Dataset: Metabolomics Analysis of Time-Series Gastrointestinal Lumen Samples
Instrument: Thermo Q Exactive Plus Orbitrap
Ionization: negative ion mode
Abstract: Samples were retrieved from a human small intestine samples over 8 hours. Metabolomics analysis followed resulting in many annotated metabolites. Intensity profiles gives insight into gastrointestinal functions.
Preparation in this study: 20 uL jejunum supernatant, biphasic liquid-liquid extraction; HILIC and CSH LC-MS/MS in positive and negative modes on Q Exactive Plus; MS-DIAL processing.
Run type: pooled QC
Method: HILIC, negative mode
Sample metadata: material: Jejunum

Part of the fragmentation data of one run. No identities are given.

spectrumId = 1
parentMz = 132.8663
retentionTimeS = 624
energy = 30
50.0199:18
71.0122:364
72.9915:44
115.0021:525
132.8662:999
//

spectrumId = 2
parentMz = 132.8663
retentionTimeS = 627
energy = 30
52.9236:21
71.0125:109
115.0021:178
132.8662:999
//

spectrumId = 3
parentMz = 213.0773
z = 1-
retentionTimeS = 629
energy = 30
63.9608:59
64.9686:83
71.0185:12
147.0997:55
149.1149:100
157.0155:17
213.0770:999
//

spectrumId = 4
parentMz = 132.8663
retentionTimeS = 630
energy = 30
71.0121:82
115.0021:148
132.8663:999
//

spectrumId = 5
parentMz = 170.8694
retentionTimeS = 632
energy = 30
126.8794:999
//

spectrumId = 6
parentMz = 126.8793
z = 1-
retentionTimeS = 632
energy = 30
53.0073:73
54.8217:63
74.3413:67
94.4156:58
126.8793:999
//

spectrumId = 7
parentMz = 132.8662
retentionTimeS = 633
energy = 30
71.0122:105
115.0021:135
132.8662:999
//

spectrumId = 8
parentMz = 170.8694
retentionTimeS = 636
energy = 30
126.8794:999
//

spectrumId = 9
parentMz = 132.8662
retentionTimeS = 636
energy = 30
50.9829:15
71.0121:78
115.0018:132
132.8662:999
//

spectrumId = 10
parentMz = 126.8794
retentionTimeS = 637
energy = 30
52.8605:49
57.3136:55
73.6930:52
84.4985:64
114.1829:61
126.8795:999
//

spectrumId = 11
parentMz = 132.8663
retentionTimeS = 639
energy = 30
71.0122:92
72.9917:19
103.0996:16
115.0018:126
132.8663:999
//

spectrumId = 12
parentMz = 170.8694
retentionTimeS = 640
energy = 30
126.8794:999
//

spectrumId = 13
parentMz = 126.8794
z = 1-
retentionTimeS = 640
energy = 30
62.5172:67
66.0226:69
84.2276:73
126.8795:999
//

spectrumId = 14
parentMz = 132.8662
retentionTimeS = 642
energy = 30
71.0121:80
91.8925:15
115.0020:130
132.8662:999
//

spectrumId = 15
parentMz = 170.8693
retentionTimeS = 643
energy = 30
126.8794:999
//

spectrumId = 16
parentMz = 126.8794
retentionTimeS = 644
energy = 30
53.1127:50
56.6550:52
75.5378:52
83.7161:65
126.8794:999
//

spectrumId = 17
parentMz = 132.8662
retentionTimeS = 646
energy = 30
71.0122:90
89.9362:15
115.0019:124
132.8662:999
//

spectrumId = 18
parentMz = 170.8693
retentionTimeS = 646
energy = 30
126.8794:999
//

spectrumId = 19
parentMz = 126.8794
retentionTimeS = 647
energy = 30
81.1378:53
124.4633:56
126.8794:999
//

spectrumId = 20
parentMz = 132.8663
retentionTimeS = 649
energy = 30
50.4031:14
60.4840:13
71.0121:88
73.4014:15
106.7138:14
115.0021:113
132.8663:999
//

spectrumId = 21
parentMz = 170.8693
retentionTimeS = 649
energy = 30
126.8794:999
//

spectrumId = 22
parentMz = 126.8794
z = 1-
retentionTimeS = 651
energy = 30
50.7802:57
88.6732:67
100.9274:55
101.7383:62
107.2914:56
115.4603:60
126.8795:999
//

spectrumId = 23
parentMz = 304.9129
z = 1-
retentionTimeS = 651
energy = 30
146.9596:420
174.9546:999
304.9154:40
//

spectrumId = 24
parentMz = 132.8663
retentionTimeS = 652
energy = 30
71.0122:73
115.0021:111
132.8662:999
//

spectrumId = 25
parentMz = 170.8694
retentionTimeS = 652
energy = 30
126.8795:999
//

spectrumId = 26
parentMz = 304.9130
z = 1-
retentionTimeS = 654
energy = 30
146.9595:442
174.9546:999
//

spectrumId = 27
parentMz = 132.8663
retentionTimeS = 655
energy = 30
58.9380:14
71.0121:77
115.0020:145
132.8662:999
//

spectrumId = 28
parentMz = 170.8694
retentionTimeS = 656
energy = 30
126.8794:999
//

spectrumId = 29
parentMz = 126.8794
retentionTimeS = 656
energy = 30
52.5348:84
59.7236:75
98.7213:76
126.8795:999
//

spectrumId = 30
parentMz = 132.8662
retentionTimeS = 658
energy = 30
60.7968:14
71.0122:87
115.0020:157
118.8046:15
120.2665:15
129.3620:17
132.8661:999
//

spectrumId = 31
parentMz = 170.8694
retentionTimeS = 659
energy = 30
126.8795:999
//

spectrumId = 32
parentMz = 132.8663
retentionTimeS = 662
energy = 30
51.5046:16
61.8347:16
64.5847:15
68.1487:16
71.0120:72
91.1842:18
115.0021:137
132.8662:999
//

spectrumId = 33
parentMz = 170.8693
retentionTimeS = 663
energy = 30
126.8794:999
//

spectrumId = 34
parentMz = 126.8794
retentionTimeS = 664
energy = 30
94.6132:56
94.8662:62
95.4504:55
109.4702:62
126.8793:999
//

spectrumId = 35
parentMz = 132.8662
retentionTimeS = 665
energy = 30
56.9588:14
71.0121:94
77.0352:14
115.0021:121
132.8661:999
//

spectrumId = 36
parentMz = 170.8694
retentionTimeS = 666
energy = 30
126.8794:999
//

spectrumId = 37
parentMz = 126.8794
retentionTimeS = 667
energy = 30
51.5206:52
53.2468:51
65.9111:51
70.5962:52
85.9965:60
126.8794:999
//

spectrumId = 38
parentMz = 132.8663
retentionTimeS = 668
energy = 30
71.0122:51
115.0018:78
132.8661:999
//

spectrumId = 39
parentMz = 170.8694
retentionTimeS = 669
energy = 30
126.8795:999
//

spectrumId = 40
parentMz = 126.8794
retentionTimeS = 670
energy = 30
106.8352:50
126.8794:999
//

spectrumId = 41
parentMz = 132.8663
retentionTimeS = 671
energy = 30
71.0122:57
115.0021:58
132.8662:999
//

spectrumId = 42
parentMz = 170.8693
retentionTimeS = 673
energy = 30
126.8795:999
//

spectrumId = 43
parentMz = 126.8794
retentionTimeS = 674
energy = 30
50.9720:47
51.4723:47
53.5758:43
72.2023:51
89.2767:46
120.0102:50
126.8795:999
//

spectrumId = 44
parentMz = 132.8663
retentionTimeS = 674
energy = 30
65.0930:13
71.0121:45
72.9916:11
115.0020:60
132.8662:999
//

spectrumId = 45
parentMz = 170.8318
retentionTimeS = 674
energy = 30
126.8794:999
170.8316:411
//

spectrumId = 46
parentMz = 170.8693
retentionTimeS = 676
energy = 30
126.8794:999
//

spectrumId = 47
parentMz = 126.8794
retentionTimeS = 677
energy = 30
55.2667:41
58.3358:45
61.4169:44
66.6942:48
76.4550:49
126.8795:999
//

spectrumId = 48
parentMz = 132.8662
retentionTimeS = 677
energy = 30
67.9072:13
71.0122:53
115.0020:50
132.8662:999
//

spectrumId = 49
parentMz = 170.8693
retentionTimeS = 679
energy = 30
126.8794:999
//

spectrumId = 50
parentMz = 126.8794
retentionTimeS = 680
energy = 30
77.4508:53
94.1365:47
103.0593:51
118.5130:49
126.8793:999
//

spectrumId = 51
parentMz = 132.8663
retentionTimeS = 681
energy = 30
51.9256:13
71.0122:56
115.0020:62
132.8662:999
//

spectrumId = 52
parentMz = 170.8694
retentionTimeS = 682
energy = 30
126.8794:999
//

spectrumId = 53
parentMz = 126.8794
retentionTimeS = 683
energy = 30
52.1509:50
65.2983:49
92.3634:46
102.3251:56
105.9429:47
110.7641:56
126.8795:999
//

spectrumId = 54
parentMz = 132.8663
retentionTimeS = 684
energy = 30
68.3265:10
71.0123:21
103.5928:11
108.4974:12
115.0023:42
132.8662:999
//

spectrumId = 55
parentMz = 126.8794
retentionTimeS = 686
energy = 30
62.3510:53
79.1096:53
126.8795:999
//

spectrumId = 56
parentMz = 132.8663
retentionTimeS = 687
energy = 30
71.0123:23
115.0021:26
132.8662:999
//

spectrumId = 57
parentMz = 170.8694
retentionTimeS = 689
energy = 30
126.8794:999
//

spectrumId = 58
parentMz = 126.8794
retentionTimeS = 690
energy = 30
70.4550:42
73.5370:42
82.9886:46
118.5576:40
126.8795:999
//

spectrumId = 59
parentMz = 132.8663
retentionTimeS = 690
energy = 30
115.0020:27
116.0545:13
132.8662:999
//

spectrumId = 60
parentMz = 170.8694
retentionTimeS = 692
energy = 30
126.8794:999
//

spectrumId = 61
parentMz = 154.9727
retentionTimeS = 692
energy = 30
66.9929:167
110.9827:999
154.9725:205
//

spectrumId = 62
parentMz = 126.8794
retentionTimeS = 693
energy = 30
63.9216:71
95.2197:46
124.3184:54
126.8795:999
//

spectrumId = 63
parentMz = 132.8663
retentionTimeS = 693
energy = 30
71.0122:12
86.9652:10
113.0114:11
115.0017:22
132.8662:999
//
